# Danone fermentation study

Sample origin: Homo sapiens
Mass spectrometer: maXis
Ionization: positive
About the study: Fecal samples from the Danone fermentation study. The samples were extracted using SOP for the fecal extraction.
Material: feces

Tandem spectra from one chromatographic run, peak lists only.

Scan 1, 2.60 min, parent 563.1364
| m/z | rel. int. |
|---|---|
| 149.0629 | 20 |
| 193.1101 | 16 |
| 197.1151 | 19 |
| 249.1101 | 34 |
| 251.1312 | 19 |
| 337.1049 | 44 |
| 338.1161 | 13 |
| 437.9897 | 14 |
| 560.3171 | 19 |
| 563.1407 | 100 |

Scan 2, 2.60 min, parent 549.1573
| m/z | rel. int. |
|---|---|
| 233.0782 | 21 |
| 234.0801 | 7 |
| 235.0884 | 4 |
| 267.1609 | 4 |
| 307.1492 | 5 |
| 337.1056 | 100 |
| 338.1078 | 35 |
| 339.1076 | 5 |
| 547.2071 | 8 |
| 549.1583 | 21 |

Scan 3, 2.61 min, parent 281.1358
| m/z | rel. int. |
|---|---|
| 106.0345 | 5 |
| 140.0424 | 5 |
| 151.0407 | 7 |
| 181.0510 | 4 |
| 185.1165 | 4 |
| 188.8919 | 4 |
| 251.1206 | 7 |
| 252.1208 | 6 |
| 256.0485 | 4 |
| 281.1358 | 100 |

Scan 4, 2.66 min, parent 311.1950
| m/z | rel. int. |
|---|---|
| 149.0576 | 9 |
| 151.0407 | 12 |
| 181.0473 | 17 |
| 193.1345 | 19 |
| 237.0895 | 9 |
| 293.1859 | 25 |
| 294.1852 | 10 |
| 304.1414 | 9 |
| 309.1683 | 9 |
| 311.1950 | 100 |

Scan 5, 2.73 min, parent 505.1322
| m/z | rel. int. |
|---|---|
| 149.0629 | 4 |
| 163.0328 | 4 |
| 181.0457 | 8 |
| 249.1124 | 4 |
| 261.0997 | 6 |
| 265.0988 | 4 |
| 473.2715 | 3 |
| 502.0927 | 4 |
| 502.1280 | 7 |
| 505.1328 | 100 |

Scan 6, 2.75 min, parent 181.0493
| m/z | rel. int. |
|---|---|
| 79.0535 | 7 |
| 102.9690 | 10 |
| 105.0318 | 12 |
| 110.0357 | 13 |
| 114.0443 | 6 |
| 141.9544 | 10 |
| 153.0507 | 9 |
| 157.9740 | 6 |
| 164.0722 | 6 |
| 181.0516 | 100 |

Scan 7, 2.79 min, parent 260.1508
| m/z | rel. int. |
|---|---|
| 99.0461 | 10 |
| 109.1000 | 8 |
| 160.0632 | 14 |
| 161.0631 | 9 |
| 189.0654 | 10 |
| 197.1159 | 11 |
| 199.0421 | 9 |
| 209.1515 | 18 |
| 227.1625 | 21 |
| 260.1526 | 100 |

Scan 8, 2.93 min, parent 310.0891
| m/z | rel. int. |
|---|---|
| 128.9841 | 26 |
| 167.0690 | 36 |
| 180.1041 | 22 |
| 224.2665 | 25 |
| 245.0387 | 27 |
| 245.1849 | 23 |
| 286.0819 | 24 |
| 291.1963 | 27 |
| 308.1810 | 26 |
| 310.0895 | 100 |

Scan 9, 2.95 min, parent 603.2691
| m/z | rel. int. |
|---|---|
| 209.0510 | 4 |
| 227.0595 | 13 |
| 245.0701 | 35 |
| 263.0799 | 34 |
| 264.0818 | 4 |
| 365.1389 | 3 |
| 415.1644 | 100 |
| 416.1662 | 20 |
| 417.1754 | 4 |
| 433.1736 | 3 |

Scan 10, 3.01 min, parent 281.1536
| m/z | rel. int. |
|---|---|
| 107.0494 | 97 |
| 108.0526 | 17 |
| 121.0639 | 10 |
| 133.0646 | 83 |
| 147.0806 | 50 |
| 161.0966 | 19 |
| 185.0408 | 11 |
| 187.1110 | 51 |
| 268.0956 | 100 |
| 281.1510 | 63 |

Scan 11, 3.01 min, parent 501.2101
| m/z | rel. int. |
|---|---|
| 107.0484 | 5 |
| 207.0331 | 3 |
| 227.1327 | 2 |
| 233.0828 | 3 |
| 268.0956 | 7 |
| 375.1068 | 3 |
| 498.2035 | 11 |
| 498.6980 | 8 |
| 499.2027 | 6 |
| 501.2099 | 100 |

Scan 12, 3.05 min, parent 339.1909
| m/z | rel. int. |
|---|---|
| 126.0876 | 2 |
| 136.0748 | 4 |
| 164.0707 | 13 |
| 169.0485 | 4 |
| 170.0577 | 5 |
| 182.0818 | 12 |
| 183.0858 | 2 |
| 337.1038 | 100 |

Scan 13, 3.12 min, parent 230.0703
| m/z | rel. int. |
|---|---|
| 105.0334 | 59 |
| 106.0367 | 7 |
| 149.0604 | 20 |
| 150.0629 | 12 |
| 160.9903 | 8 |
| 179.0015 | 15 |
| 181.0373 | 8 |
| 197.0121 | 26 |
| 215.0228 | 38 |
| 230.0708 | 100 |

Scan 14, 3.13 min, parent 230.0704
| m/z | rel. int. |
|---|---|
| 105.0333 | 66 |
| 149.0587 | 18 |
| 150.0640 | 16 |
| 163.0288 | 6 |
| 179.0020 | 12 |
| 197.0118 | 27 |
| 207.0533 | 6 |
| 215.0222 | 32 |
| 225.0659 | 8 |
| 230.0708 | 100 |

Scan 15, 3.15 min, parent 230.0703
| m/z | rel. int. |
|---|---|
| 105.0333 | 67 |
| 149.0599 | 28 |
| 150.0627 | 19 |
| 163.0263 | 12 |
| 179.0020 | 24 |
| 197.0126 | 19 |
| 207.0525 | 11 |
| 212.1042 | 12 |
| 215.0220 | 46 |
| 230.0708 | 100 |

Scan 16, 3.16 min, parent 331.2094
| m/z | rel. int. |
|---|---|
| 105.0361 | 10 |
| 135.0492 | 2 |
| 149.0593 | 100 |
| 150.0637 | 5 |
| 230.0668 | 4 |
| 286.0668 | 4 |
| 299.0986 | 3 |
| 329.1479 | 4 |
| 329.1931 | 5 |
| 331.2079 | 83 |

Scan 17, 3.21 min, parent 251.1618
| m/z | rel. int. |
|---|---|
| 143.1098 | 2 |
| 175.0265 | 2 |
| 180.0919 | 2 |
| 184.0975 | 2 |
| 193.0805 | 2 |
| 212.0612 | 2 |
| 228.0656 | 2 |
| 233.1479 | 2 |
| 233.1872 | 2 |
| 251.1623 | 100 |

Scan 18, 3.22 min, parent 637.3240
| m/z | rel. int. |
|---|---|
| 271.1456 | 7 |
| 285.1618 | 10 |
| 321.1665 | 5 |
| 323.1482 | 6 |
| 343.1657 | 51 |
| 344.1729 | 67 |
| 345.1783 | 21 |
| 469.2566 | 11 |
| 512.2408 | 5 |
| 637.3232 | 100 |

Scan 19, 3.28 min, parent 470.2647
| m/z | rel. int. |
|---|---|
| 126.0928 | 10 |
| 178.0856 | 7 |
| 261.1074 | 12 |
| 285.1601 | 9 |
| 344.1817 | 7 |
| 345.1809 | 60 |
| 346.1829 | 9 |
| 467.2684 | 13 |
| 468.3124 | 16 |
| 470.2660 | 100 |

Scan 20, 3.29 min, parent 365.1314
| m/z | rel. int. |
|---|---|
| 198.1371 | 2 |
| 244.0957 | 2 |
| 251.1274 | 2 |
| 267.0788 | 2 |
| 273.1579 | 2 |
| 333.1737 | 2 |
| 348.1313 | 2 |
| 349.2016 | 2 |
| 363.1805 | 3 |
| 365.1361 | 100 |

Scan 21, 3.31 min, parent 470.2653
| m/z | rel. int. |
|---|---|
| 126.0909 | 12 |
| 166.0856 | 10 |
| 180.1028 | 14 |
| 194.0818 | 17 |
| 233.0742 | 14 |
| 261.1022 | 15 |
| 285.1571 | 10 |
| 345.1809 | 73 |
| 346.1734 | 17 |
| 470.2655 | 100 |

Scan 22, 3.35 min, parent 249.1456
| m/z | rel. int. |
|---|---|
| 107.0838 | 6 |
| 137.0608 | 5 |
| 168.0312 | 6 |
| 191.0233 | 8 |
| 198.0179 | 5 |
| 205.9910 | 8 |
| 219.0834 | 6 |
| 228.9635 | 5 |
| 239.0583 | 8 |
| 249.1471 | 100 |

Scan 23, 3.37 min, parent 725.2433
| m/z | rel. int. |
|---|---|
| 168.1008 | 11 |
| 181.0486 | 12 |
| 199.0562 | 11 |
| 342.1031 | 12 |
| 360.0623 | 9 |
| 383.1429 | 12 |
| 385.1934 | 10 |
| 409.2047 | 9 |
| 607.2725 | 12 |
| 725.2391 | 100 |

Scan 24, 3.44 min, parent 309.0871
| m/z | rel. int. |
|---|---|
| 206.0836 | 27 |
| 207.0909 | 23 |
| 217.0804 | 12 |
| 263.0813 | 100 |
| 264.0859 | 17 |
| 281.0956 | 17 |
| 291.1946 | 9 |
| 307.1477 | 17 |
| 307.1825 | 11 |
| 309.0892 | 76 |

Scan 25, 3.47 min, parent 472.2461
| m/z | rel. int. |
|---|---|
| 126.0918 | 11 |
| 180.1022 | 100 |
| 233.0771 | 15 |
| 261.1101 | 43 |
| 303.1689 | 22 |
| 347.1581 | 43 |
| 353.2041 | 18 |
| 469.2819 | 12 |
| 470.2184 | 17 |
| 472.2408 | 50 |

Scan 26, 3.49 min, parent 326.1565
| m/z | rel. int. |
|---|---|
| 83.0843 | 20 |
| 98.0614 | 14 |
| 115.0709 | 13 |
| 126.0956 | 20 |
| 131.0875 | 14 |
| 165.0539 | 15 |
| 224.0579 | 13 |
| 256.1402 | 13 |
| 260.1140 | 13 |
| 326.1588 | 100 |

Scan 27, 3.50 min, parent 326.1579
| m/z | rel. int. |
|---|---|
| 126.0914 | 12 |
| 161.0951 | 10 |
| 164.1545 | 11 |
| 198.0497 | 11 |
| 260.0606 | 10 |
| 291.1962 | 17 |
| 307.1720 | 11 |
| 308.1851 | 15 |
| 316.8122 | 14 |
| 326.1580 | 100 |

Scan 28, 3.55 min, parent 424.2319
| m/z | rel. int. |
|---|---|
| 96.0786 | 66 |
| 143.1105 | 66 |
| 180.9870 | 71 |
| 227.1268 | 55 |
| 249.0445 | 63 |
| 316.0970 | 61 |
| 325.1811 | 60 |
| 326.2067 | 89 |
| 342.2162 | 100 |
| 343.2105 | 56 |

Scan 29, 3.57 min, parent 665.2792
| m/z | rel. int. |
|---|---|
| 145.0864 | 100 |
| 151.0744 | 17 |
| 191.0924 | 21 |
| 305.1223 | 20 |
| 331.1522 | 22 |
| 332.1583 | 19 |
| 337.0981 | 17 |
| 351.2134 | 30 |
| 365.1345 | 18 |
| 421.1642 | 17 |

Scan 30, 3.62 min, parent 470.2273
| m/z | rel. int. |
|---|---|
| 89.0612 | 12 |
| 162.0929 | 10 |
| 186.8251 | 9 |
| 261.1211 | 16 |
| 345.1060 | 10 |
| 345.1447 | 100 |
| 346.1462 | 20 |
| 424.2199 | 9 |
| 456.2094 | 10 |
| 470.2331 | 32 |

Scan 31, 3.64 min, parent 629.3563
| m/z | rel. int. |
|---|---|
| 147.1131 | 11 |
| 164.0690 | 7 |
| 196.0992 | 9 |
| 209.0839 | 25 |
| 215.0228 | 7 |
| 303.1708 | 100 |
| 304.1718 | 27 |
| 417.1712 | 9 |
| 611.3419 | 20 |
| 627.3022 | 7 |

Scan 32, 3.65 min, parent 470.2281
| m/z | rel. int. |
|---|---|
| 196.0943 | 5 |
| 199.1254 | 8 |
| 233.0815 | 15 |
| 266.1143 | 6 |
| 281.1237 | 5 |
| 318.1478 | 5 |
| 345.1440 | 100 |
| 346.1482 | 25 |
| 347.1463 | 6 |
| 470.2271 | 28 |

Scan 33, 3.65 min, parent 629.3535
| m/z | rel. int. |
|---|---|
| 167.0679 | 10 |
| 180.1019 | 22 |
| 191.0679 | 10 |
| 196.0960 | 10 |
| 209.0842 | 24 |
| 303.1698 | 100 |
| 305.1871 | 12 |
| 417.1577 | 18 |
| 611.3470 | 43 |
| 612.3502 | 15 |

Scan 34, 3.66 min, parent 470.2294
| m/z | rel. int. |
|---|---|
| 213.0978 | 3 |
| 261.1081 | 6 |
| 317.1508 | 3 |
| 337.0977 | 4 |
| 345.1434 | 100 |
| 346.1476 | 19 |
| 347.1487 | 5 |
| 432.3189 | 3 |
| 468.2608 | 3 |
| 470.2259 | 60 |

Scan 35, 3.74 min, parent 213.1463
| m/z | rel. int. |
|---|---|
| 99.0424 | 13 |
| 100.0480 | 14 |
| 105.0257 | 7 |
| 130.0965 | 13 |
| 150.0583 | 8 |
| 188.0643 | 6 |
| 194.1641 | 14 |
| 200.0890 | 8 |
| 201.0960 | 7 |
| 213.1471 | 100 |

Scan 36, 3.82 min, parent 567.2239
| m/z | rel. int. |
|---|---|
| 293.1271 | 14 |
| 321.1124 | 13 |
| 337.1038 | 100 |
| 338.0963 | 27 |
| 339.1220 | 44 |
| 369.1344 | 23 |
| 370.1389 | 31 |
| 371.1520 | 59 |
| 564.3511 | 17 |
| 565.3666 | 32 |

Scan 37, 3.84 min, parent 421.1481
| m/z | rel. int. |
|---|---|
| 84.0817 | 2 |
| 133.0646 | 2 |
| 181.0616 | 3 |
| 303.6761 | 3 |
| 338.1042 | 2 |
| 367.2985 | 2 |
| 401.3036 | 2 |
| 402.3087 | 2 |
| 419.2421 | 12 |
| 421.1473 | 100 |

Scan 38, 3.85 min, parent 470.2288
| m/z | rel. int. |
|---|---|
| 143.1059 | 7 |
| 233.0809 | 28 |
| 261.1098 | 54 |
| 262.1078 | 8 |
| 273.1576 | 15 |
| 301.1549 | 100 |
| 302.1601 | 27 |
| 410.2243 | 7 |
| 467.2596 | 9 |
| 470.2301 | 34 |

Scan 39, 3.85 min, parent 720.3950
| m/z | rel. int. |
|---|---|
| 151.0730 | 11 |
| 259.1408 | 14 |
| 303.1058 | 17 |
| 305.1588 | 11 |
| 391.0869 | 11 |
| 492.2558 | 12 |
| 553.2217 | 12 |
| 595.2951 | 20 |
| 717.3717 | 13 |
| 720.4006 | 100 |

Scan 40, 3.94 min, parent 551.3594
| m/z | rel. int. |
|---|---|
| 197.0103 | 6 |
| 299.1746 | 7 |
| 300.1811 | 9 |
| 301.1912 | 41 |
| 302.1941 | 7 |
| 331.0593 | 7 |
| 426.2767 | 32 |
| 427.2788 | 9 |
| 549.3426 | 10 |
| 551.3589 | 100 |

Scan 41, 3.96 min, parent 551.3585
| m/z | rel. int. |
|---|---|
| 295.0867 | 14 |
| 301.1917 | 35 |
| 302.1942 | 11 |
| 313.0939 | 17 |
| 331.0622 | 35 |
| 333.0596 | 9 |
| 426.2752 | 54 |
| 427.2762 | 12 |
| 515.1957 | 15 |
| 551.3583 | 100 |

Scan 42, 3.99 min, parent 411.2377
| m/z | rel. int. |
|---|---|
| 133.0632 | 20 |
| 185.0928 | 12 |
| 263.1258 | 13 |
| 277.1439 | 27 |
| 321.1863 | 18 |
| 339.1945 | 72 |
| 340.1957 | 19 |
| 357.2054 | 100 |
| 375.2207 | 30 |
| 376.2180 | 10 |

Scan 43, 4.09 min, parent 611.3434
| m/z | rel. int. |
|---|---|
| 150.0911 | 43 |
| 168.1019 | 100 |
| 180.1014 | 11 |
| 233.1680 | 11 |
| 275.1743 | 24 |
| 293.1877 | 90 |
| 294.1869 | 11 |
| 337.1067 | 10 |
| 609.3220 | 13 |
| 611.3484 | 72 |

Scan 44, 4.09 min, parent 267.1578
| m/z | rel. int. |
|---|---|
| 115.0602 | 7 |
| 197.0077 | 6 |
| 208.0999 | 6 |
| 230.0586 | 10 |
| 234.1146 | 6 |
| 249.0138 | 7 |
| 249.1472 | 7 |
| 249.2291 | 9 |
| 252.2052 | 7 |
| 267.1567 | 100 |

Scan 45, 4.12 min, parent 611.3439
| m/z | rel. int. |
|---|---|
| 150.0904 | 47 |
| 168.1032 | 80 |
| 180.1019 | 24 |
| 267.1541 | 10 |
| 275.1729 | 23 |
| 293.1860 | 80 |
| 294.1879 | 11 |
| 301.1559 | 22 |
| 472.6543 | 10 |
| 611.3490 | 100 |

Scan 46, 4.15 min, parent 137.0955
| m/z | rel. int. |
|---|---|
| 81.0316 | 6 |
| 81.0688 | 7 |
| 109.0647 | 14 |
| 109.0993 | 6 |
| 118.9213 | 7 |
| 119.0881 | 14 |
| 121.0679 | 6 |
| 124.0419 | 6 |
| 125.0180 | 8 |
| 137.0974 | 100 |

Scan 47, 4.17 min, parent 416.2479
| m/z | rel. int. |
|---|---|
| 216.1038 | 9 |
| 224.1096 | 31 |
| 226.1079 | 10 |
| 242.1202 | 49 |
| 243.1274 | 14 |
| 261.1103 | 12 |
| 288.1246 | 100 |
| 289.1270 | 18 |
| 290.1272 | 16 |
| 416.2442 | 57 |

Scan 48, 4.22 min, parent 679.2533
| m/z | rel. int. |
|---|---|
| 337.1050 | 60 |
| 338.1068 | 14 |
| 361.2099 | 3 |
| 365.0592 | 4 |
| 365.1378 | 100 |
| 366.1406 | 19 |
| 367.1450 | 8 |
| 367.2001 | 4 |
| 385.1953 | 3 |
| 677.3601 | 3 |

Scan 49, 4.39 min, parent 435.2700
| m/z | rel. int. |
|---|---|
| 121.1032 | 7 |
| 179.0434 | 9 |
| 185.0616 | 9 |
| 253.0356 | 9 |
| 285.0683 | 9 |
| 290.2220 | 8 |
| 333.2155 | 8 |
| 355.1157 | 7 |
| 433.2511 | 35 |
| 435.2719 | 100 |

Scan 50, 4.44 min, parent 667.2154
| m/z | rel. int. |
|---|---|
| 337.1043 | 55 |
| 338.1090 | 12 |
| 339.1037 | 3 |
| 353.0990 | 100 |
| 354.1033 | 21 |
| 355.1076 | 5 |

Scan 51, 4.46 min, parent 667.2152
| m/z | rel. int. |
|---|---|
| 337.0385 | 2 |
| 337.1043 | 56 |
| 338.1035 | 8 |
| 339.1126 | 3 |
| 351.1819 | 2 |
| 353.0378 | 3 |
| 353.1000 | 100 |
| 354.1030 | 31 |
| 428.1312 | 2 |
| 665.4171 | 3 |

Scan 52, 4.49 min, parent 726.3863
| m/z | rel. int. |
|---|---|
| 275.1772 | 11 |
| 293.2072 | 9 |
| 309.1220 | 27 |
| 325.1548 | 9 |
| 337.0958 | 15 |
| 343.1551 | 16 |
| 344.1714 | 10 |
| 416.1942 | 15 |
| 541.2761 | 24 |
| 726.3787 | 100 |

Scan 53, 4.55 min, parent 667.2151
| m/z | rel. int. |
|---|---|
| 227.1413 | 4 |
| 303.1633 | 4 |
| 335.1886 | 5 |
| 335.2214 | 11 |
| 337.0416 | 4 |
| 337.1043 | 100 |
| 338.1096 | 30 |
| 353.0991 | 89 |
| 354.1049 | 13 |
| 665.3906 | 4 |

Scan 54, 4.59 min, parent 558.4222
| m/z | rel. int. |
|---|---|
| 117.0912 | 44 |
| 125.0959 | 37 |
| 175.1297 | 36 |
| 289.2506 | 34 |
| 337.1047 | 100 |
| 338.1071 | 91 |
| 511.3553 | 33 |
| 541.4003 | 91 |
| 555.2659 | 30 |
| 558.4139 | 67 |

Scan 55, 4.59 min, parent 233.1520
| m/z | rel. int. |
|---|---|
| 105.0329 | 27 |
| 113.0336 | 13 |
| 134.0578 | 14 |
| 146.0618 | 12 |
| 178.9993 | 21 |
| 190.0942 | 10 |
| 197.0072 | 10 |
| 211.0474 | 11 |
| 227.0547 | 12 |
| 233.1504 | 100 |

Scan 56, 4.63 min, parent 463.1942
| m/z | rel. int. |
|---|---|
| 102.1010 | 7 |
| 109.1005 | 9 |
| 110.0327 | 8 |
| 121.0283 | 9 |
| 347.1146 | 9 |
| 358.1537 | 7 |
| 460.6991 | 7 |
| 461.2085 | 8 |
| 461.2542 | 9 |
| 463.1923 | 100 |

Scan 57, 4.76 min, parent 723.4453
| m/z | rel. int. |
|---|---|
| 179.1356 | 23 |
| 241.1913 | 23 |
| 259.2030 | 33 |
| 277.2211 | 100 |
| 278.2175 | 48 |
| 295.2291 | 52 |
| 337.1081 | 37 |
| 338.1140 | 28 |
| 375.1907 | 21 |
| 393.2032 | 93 |

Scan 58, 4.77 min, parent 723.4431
| m/z | rel. int. |
|---|---|
| 161.1348 | 14 |
| 207.1388 | 12 |
| 241.1983 | 13 |
| 277.2155 | 100 |
| 278.2172 | 9 |
| 295.2271 | 49 |
| 319.1905 | 10 |
| 375.1969 | 15 |
| 393.2020 | 37 |
| 721.4625 | 11 |

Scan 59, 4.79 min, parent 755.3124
| m/z | rel. int. |
|---|---|
| 195.1158 | 10 |
| 231.0454 | 12 |
| 253.1576 | 17 |
| 365.1609 | 11 |
| 443.2521 | 9 |
| 455.2199 | 11 |
| 515.2227 | 9 |
| 695.2793 | 24 |
| 753.4685 | 12 |
| 755.3148 | 100 |

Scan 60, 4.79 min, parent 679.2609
| m/z | rel. int. |
|---|---|
| 121.0330 | 3 |
| 243.1023 | 4 |
| 257.0442 | 3 |
| 335.0998 | 4 |
| 337.1041 | 54 |
| 338.1079 | 11 |
| 363.2128 | 3 |
| 365.1359 | 100 |
| 366.1425 | 25 |
| 367.1307 | 4 |

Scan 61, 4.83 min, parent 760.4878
| m/z | rel. int. |
|---|---|
| 138.0652 | 14 |
| 177.0575 | 17 |
| 227.1261 | 17 |
| 399.2362 | 19 |
| 560.0532 | 18 |
| 625.8882 | 15 |
| 665.2919 | 20 |
| 707.4296 | 23 |
| 757.3384 | 19 |
| 760.4842 | 100 |

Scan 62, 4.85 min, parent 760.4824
| m/z | rel. int. |
|---|---|
| 209.9046 | 11 |
| 227.1256 | 30 |
| 335.2335 | 11 |
| 415.2315 | 11 |
| 415.3058 | 12 |
| 448.2359 | 10 |
| 630.6805 | 10 |
| 757.3177 | 23 |
| 758.4778 | 19 |
| 760.4808 | 100 |

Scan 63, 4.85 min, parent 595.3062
| m/z | rel. int. |
|---|---|
| 163.1095 | 11 |
| 193.1264 | 11 |
| 209.0727 | 14 |
| 337.1121 | 32 |
| 407.2017 | 20 |
| 564.4645 | 11 |
| 579.2864 | 12 |
| 592.4049 | 15 |
| 593.3462 | 23 |
| 595.3077 | 100 |

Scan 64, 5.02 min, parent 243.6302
| m/z | rel. int. |
|---|---|
| 85.1050 | 57 |
| 98.9855 | 38 |
| 109.0617 | 41 |
| 109.0963 | 52 |
| 140.9857 | 41 |
| 144.9562 | 48 |
| 157.0887 | 40 |
| 197.0089 | 59 |
| 219.1201 | 59 |
| 223.1122 | 100 |

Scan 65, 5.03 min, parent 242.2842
| m/z | rel. int. |
|---|---|
| 118.9207 | 6 |
| 143.0680 | 7 |
| 169.0996 | 6 |
| 189.0000 | 6 |
| 195.1178 | 6 |
| 209.0641 | 9 |
| 225.1823 | 6 |
| 232.1085 | 6 |
| 233.0817 | 12 |
| 242.2871 | 100 |

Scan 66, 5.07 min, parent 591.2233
| m/z | rel. int. |
|---|---|
| 137.0589 | 100 |
| 159.0799 | 12 |
| 189.0900 | 23 |
| 203.1047 | 15 |
| 205.0486 | 28 |
| 247.0605 | 78 |
| 248.0643 | 12 |
| 327.1388 | 12 |
| 327.1680 | 19 |
| 591.2153 | 13 |

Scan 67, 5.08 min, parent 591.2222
| m/z | rel. int. |
|---|---|
| 137.0591 | 100 |
| 160.0520 | 9 |
| 175.0786 | 9 |
| 203.1094 | 28 |
| 227.1276 | 18 |
| 247.0603 | 41 |
| 327.1581 | 9 |
| 382.1347 | 10 |
| 589.3863 | 12 |
| 591.2262 | 12 |

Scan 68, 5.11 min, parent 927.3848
| m/z | rel. int. |
|---|---|
| 155.0838 | 11 |
| 247.9323 | 18 |
| 305.1949 | 14 |
| 568.2805 | 11 |
| 790.9249 | 9 |
| 867.3637 | 14 |
| 922.9412 | 18 |
| 923.0137 | 100 |
| 924.0197 | 52 |
| 927.3820 | 88 |

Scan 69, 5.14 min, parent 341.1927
| m/z | rel. int. |
|---|---|
| 105.0330 | 20 |
| 134.1030 | 6 |
| 163.0760 | 57 |
| 164.0762 | 10 |
| 259.1749 | 7 |
| 269.1375 | 11 |
| 282.8782 | 7 |
| 283.1695 | 6 |
| 339.1189 | 19 |
| 341.1929 | 100 |

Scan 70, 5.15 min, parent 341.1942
| m/z | rel. int. |
|---|---|
| 105.0344 | 42 |
| 163.0748 | 88 |
| 267.0094 | 4 |
| 269.1352 | 7 |
| 277.0363 | 4 |
| 285.1272 | 4 |
| 337.6893 | 4 |
| 339.1088 | 23 |
| 339.2067 | 9 |
| 341.1907 | 100 |

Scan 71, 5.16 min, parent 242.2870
| m/z | rel. int. |
|---|---|
| 85.1014 | 14 |
| 106.0400 | 6 |
| 142.9496 | 8 |
| 155.0099 | 4 |
| 174.0879 | 6 |
| 181.0610 | 4 |
| 191.1151 | 4 |
| 222.1212 | 5 |
| 223.0917 | 4 |
| 242.2844 | 100 |

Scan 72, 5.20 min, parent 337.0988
| m/z | rel. int. |
|---|---|
| 335.2194 | 100 |

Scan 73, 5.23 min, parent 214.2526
| m/z | rel. int. |
|---|---|
| 107.0886 | 14 |
| 111.1192 | 10 |
| 119.0849 | 8 |
| 149.1326 | 9 |
| 170.0970 | 5 |
| 177.1348 | 7 |
| 214.2559 | 100 |

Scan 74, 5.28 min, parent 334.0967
| m/z | rel. int. |
|---|---|
| 105.0333 | 13 |
| 149.0596 | 100 |
| 150.0629 | 14 |
| 179.0025 | 2 |
| 197.0125 | 3 |
| 215.0229 | 4 |
| 334.0966 | 27 |

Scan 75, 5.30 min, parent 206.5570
| m/z | rel. int. |
|---|---|
| 105.0329 | 100 |
| 150.9788 | 6 |
| 160.9898 | 9 |
| 165.1142 | 15 |
| 179.0010 | 6 |
| 195.0516 | 14 |
| 197.0109 | 25 |
| 198.0127 | 10 |
| 198.0647 | 6 |
| 204.0544 | 9 |

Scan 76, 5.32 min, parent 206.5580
| m/z | rel. int. |
|---|---|
| 105.0336 | 100 |
| 106.0402 | 8 |
| 148.0885 | 7 |
| 165.1139 | 19 |
| 166.1002 | 5 |
| 179.0022 | 8 |
| 180.0050 | 9 |
| 195.0488 | 9 |
| 197.0113 | 40 |
| 204.0573 | 14 |

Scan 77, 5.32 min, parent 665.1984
| m/z | rel. int. |
|---|---|
| 149.0588 | 5 |
| 337.0510 | 3 |
| 337.1046 | 100 |
| 338.1078 | 24 |
| 351.0809 | 6 |
| 351.2097 | 3 |
| 353.0786 | 15 |
| 355.2201 | 4 |
| 373.2273 | 10 |
| 663.3400 | 3 |

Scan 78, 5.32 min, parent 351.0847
| m/z | rel. int. |
|---|---|
| 109.0236 | 9 |
| 149.0587 | 85 |
| 150.0681 | 12 |
| 160.9940 | 9 |
| 199.0743 | 9 |
| 219.1017 | 12 |
| 225.1225 | 9 |
| 332.2367 | 11 |
| 349.1849 | 16 |
| 351.0860 | 100 |

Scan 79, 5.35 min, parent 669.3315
| m/z | rel. int. |
|---|---|
| 337.0986 | 20 |
| 337.2104 | 16 |
| 338.1121 | 19 |
| 353.0795 | 48 |
| 355.0725 | 12 |
| 355.2186 | 40 |
| 373.2277 | 100 |
| 374.2331 | 34 |
| 391.2419 | 19 |
| 669.3301 | 73 |

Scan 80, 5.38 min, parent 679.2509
| m/z | rel. int. |
|---|---|
| 337.1042 | 55 |
| 338.1056 | 8 |
| 339.1068 | 3 |
| 365.1349 | 100 |
| 366.0819 | 2 |
| 366.1383 | 26 |
| 367.1428 | 4 |
| 677.4423 | 5 |

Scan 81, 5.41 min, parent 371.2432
| m/z | rel. int. |
|---|---|
| 102.0678 | 13 |
| 127.1097 | 17 |
| 189.1134 | 11 |
| 191.1074 | 9 |
| 258.0803 | 13 |
| 314.1285 | 10 |
| 337.2143 | 10 |
| 352.2623 | 10 |
| 369.2534 | 12 |
| 371.2460 | 100 |

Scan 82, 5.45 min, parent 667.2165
| m/z | rel. int. |
|---|---|
| 233.0761 | 6 |
| 337.1041 | 100 |
| 338.1095 | 19 |
| 339.2500 | 19 |
| 353.0959 | 8 |
| 356.2186 | 5 |
| 373.2264 | 17 |
| 374.2302 | 6 |
| 391.2320 | 5 |
| 665.4608 | 10 |

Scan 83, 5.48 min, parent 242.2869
| m/z | rel. int. |
|---|---|
| 85.1000 | 11 |
| 97.0635 | 2 |
| 101.9879 | 3 |
| 105.0342 | 2 |
| 129.0717 | 2 |
| 142.0410 | 2 |
| 171.1326 | 2 |
| 213.1085 | 2 |
| 222.1237 | 3 |
| 242.2840 | 100 |

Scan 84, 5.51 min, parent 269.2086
| m/z | rel. int. |
|---|---|
| 97.1016 | 8 |
| 110.1016 | 7 |
| 111.1201 | 7 |
| 133.0995 | 6 |
| 153.1228 | 7 |
| 167.9803 | 8 |
| 173.0457 | 8 |
| 204.0542 | 9 |
| 223.1367 | 7 |
| 269.2093 | 100 |

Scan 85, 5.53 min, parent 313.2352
| m/z | rel. int. |
|---|---|
| 105.0338 | 9 |
| 141.1245 | 3 |
| 149.0599 | 100 |
| 150.0613 | 3 |
| 253.1374 | 4 |
| 279.2322 | 7 |
| 293.2099 | 10 |
| 294.2145 | 8 |
| 295.2222 | 3 |
| 313.2343 | 68 |

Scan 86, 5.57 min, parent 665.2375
| m/z | rel. int. |
|---|---|
| 149.0646 | 3 |
| 150.0615 | 3 |
| 335.2224 | 3 |
| 337.1043 | 76 |
| 338.1164 | 9 |
| 351.0788 | 8 |
| 351.1208 | 100 |
| 352.1226 | 39 |
| 353.1304 | 4 |
| 662.3594 | 3 |

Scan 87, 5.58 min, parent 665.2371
| m/z | rel. int. |
|---|---|
| 242.2972 | 2 |
| 337.1045 | 72 |
| 338.1094 | 20 |
| 351.1195 | 100 |
| 352.1235 | 24 |

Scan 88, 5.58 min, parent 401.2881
| m/z | rel. int. |
|---|---|
| 117.0077 | 2 |
| 149.0618 | 2 |
| 175.0398 | 2 |
| 291.1183 | 2 |
| 294.8830 | 2 |
| 345.1399 | 2 |
| 361.0893 | 2 |
| 399.0965 | 2 |
| 399.3144 | 2 |
| 401.2871 | 100 |

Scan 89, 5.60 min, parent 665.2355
| m/z | rel. int. |
|---|---|
| 337.1051 | 80 |
| 337.2402 | 2 |
| 338.1100 | 19 |
| 339.1092 | 3 |
| 351.1212 | 100 |
| 352.1241 | 18 |

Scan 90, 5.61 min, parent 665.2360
| m/z | rel. int. |
|---|---|
| 126.0567 | 3 |
| 337.1054 | 80 |
| 337.2313 | 3 |
| 338.1106 | 16 |
| 351.0523 | 3 |
| 351.1222 | 100 |
| 352.1224 | 17 |
| 353.1139 | 3 |
| 662.4053 | 3 |
| 663.4255 | 6 |

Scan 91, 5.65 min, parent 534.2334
| m/z | rel. int. |
|---|---|
| 105.0352 | 10 |
| 133.0877 | 4 |
| 149.0593 | 100 |
| 150.0629 | 12 |
| 166.9209 | 4 |
| 193.0831 | 10 |
| 227.1296 | 4 |
| 307.1164 | 26 |
| 351.1393 | 8 |
| 518.1906 | 4 |

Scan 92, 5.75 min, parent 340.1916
| m/z | rel. int. |
|---|---|
| 105.0329 | 6 |
| 112.0720 | 4 |
| 131.0481 | 5 |
| 161.0592 | 7 |
| 163.0749 | 33 |
| 164.1066 | 10 |
| 179.1255 | 8 |
| 338.1092 | 100 |
| 338.2418 | 3 |
| 340.1912 | 36 |

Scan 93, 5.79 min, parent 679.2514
| m/z | rel. int. |
|---|---|
| 337.1048 | 100 |
| 338.1099 | 17 |
| 339.1116 | 2 |
| 365.1364 | 53 |
| 366.1392 | 12 |

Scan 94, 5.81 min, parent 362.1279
| m/z | rel. int. |
|---|---|
| 105.0330 | 27 |
| 106.0367 | 4 |
| 163.0750 | 100 |
| 164.0803 | 16 |
| 215.0217 | 3 |
| 362.1279 | 20 |

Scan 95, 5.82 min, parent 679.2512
| m/z | rel. int. |
|---|---|
| 337.1049 | 100 |
| 338.1081 | 26 |
| 339.1127 | 4 |
| 365.1360 | 66 |
| 366.1404 | 15 |

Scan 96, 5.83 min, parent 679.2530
| m/z | rel. int. |
|---|---|
| 337.1048 | 100 |
| 338.1089 | 21 |
| 339.1094 | 3 |
| 365.1357 | 65 |
| 366.1412 | 15 |

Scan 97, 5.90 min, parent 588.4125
| m/z | rel. int. |
|---|---|
| 130.0492 | 9 |
| 133.0866 | 18 |
| 242.2812 | 14 |
| 243.2857 | 21 |
| 272.1199 | 10 |
| 385.1263 | 13 |
| 560.4206 | 11 |
| 570.4316 | 9 |
| 586.4447 | 15 |
| 588.4156 | 100 |

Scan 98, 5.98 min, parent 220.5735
| m/z | rel. int. |
|---|---|
| 105.0326 | 100 |
| 150.9867 | 12 |
| 160.9917 | 19 |
| 163.0755 | 25 |
| 179.0005 | 21 |
| 197.0123 | 39 |
| 209.0650 | 49 |
| 213.1219 | 11 |
| 215.0219 | 44 |
| 218.0701 | 27 |

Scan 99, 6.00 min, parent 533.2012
| m/z | rel. int. |
|---|---|
| 105.0336 | 12 |
| 163.0748 | 20 |
| 215.0218 | 6 |
| 301.1085 | 4 |
| 362.1284 | 100 |
| 363.1296 | 8 |
| 399.1118 | 9 |
| 503.1397 | 16 |
| 504.1453 | 5 |
| 521.1464 | 5 |

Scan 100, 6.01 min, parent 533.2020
| m/z | rel. int. |
|---|---|
| 105.0332 | 10 |
| 163.0754 | 15 |
| 197.0132 | 4 |
| 301.1098 | 3 |
| 362.1280 | 100 |
| 363.1310 | 11 |
| 399.1100 | 8 |
| 503.1380 | 14 |
| 504.1451 | 3 |
| 521.1486 | 6 |
